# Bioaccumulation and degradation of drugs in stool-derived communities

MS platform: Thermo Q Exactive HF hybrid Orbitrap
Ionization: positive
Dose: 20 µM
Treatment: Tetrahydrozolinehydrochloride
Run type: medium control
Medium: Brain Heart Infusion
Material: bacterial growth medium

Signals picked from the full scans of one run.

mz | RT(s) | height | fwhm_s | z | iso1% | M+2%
280.1675 | 165 | 3.4e5 | 4 | - | - | -
310.1399 | 165 | 3.0e6 | 2 | 1 | 15 | -
595.3201 | 165 | 1.8e6 | 2 | 1 | 26 | -
263.1140 | 165 | 1.5e6 | 2 | - | - | -
375.2391 | 165 | 1.1e6 | 2 | - | - | -
328.1977 | 165 | 1.0e6 | 2 | - | - | -
218.1138 | 165 | 8.8e5 | 4 | - | - | -
687.8340 | 165 | 8.7e5 | 2 | - | - | -
295.2495 | 165 | 6.2e5 | 2 | - | - | -
242.1249 | 165 | 6.1e5 | 2 | - | - | -
638.4235 | 165 | 5.4e5 | 4 | - | - | -
227.1390 | 165 | 5.4e5 | 3 | - | - | -
476.2617 | 165 | 4.5e5 | 2 | - | - | -
240.1708 | 165 | 4.4e5 | 2 | - | - | -
661.2861 | 165 | 4.1e5 | 2 | - | - | -
654.8617 | 165 | 3.6e5 | 2 | 2 | 99 | -
447.2089 | 165 | 3.5e5 | 4 | - | - | -
291.6657 | 165 | 3.5e5 | 2 | - | - | -
359.2653 | 166 | 4.3e6 | 6 | 1 | 17 | -
573.3144 | 166 | 2.2e6 | 2 | 1 | 37 | -
231.1107 | 166 | 1.9e6 | 2 | - | - | -
543.2773 | 166 | 1.3e6 | 3 | - | - | -
361.2083 | 166 | 1.3e6 | 5 | - | - | -
124.0871 | 166 | 1.1e6 | 8 | - | - | -
179.1284 | 166 | 1.1e6 | 3 | - | - | -
659.3368 | 166 | 1.1e6 | 2 | - | - | -
459.2200 | 166 | 9.1e5 | 2 | - | - | -
279.1452 | 166 | 8.5e5 | 2 | - | - | -
562.2727 | 166 | 8.3e5 | 3 | - | - | -
193.1316 | 166 | 7.7e5 | 4 | - | - | -
674.2992 | 166 | 5.7e5 | 2 | - | - | -
265.1297 | 166 | 5.6e5 | 2 | - | - | -
326.1347 | 166 | 5.4e5 | 2 | - | - | -
429.7310 | 166 | 4.0e5 | 2 | - | - | -
358.2533 | 166 | 3.8e5 | 2 | - | - | -
319.1610 | 166 | 3.7e5 | 2 | - | - | -
502.3237 | 166 | 3.6e5 | 3 | - | - | -
557.2931 | 166 | 3.6e5 | 4 | - | - | -
761.3822 | 166 | 3.5e5 | 2 | - | - | -
334.1608 | 166 | 4.6e6 | 3 | 1 | 17 | -
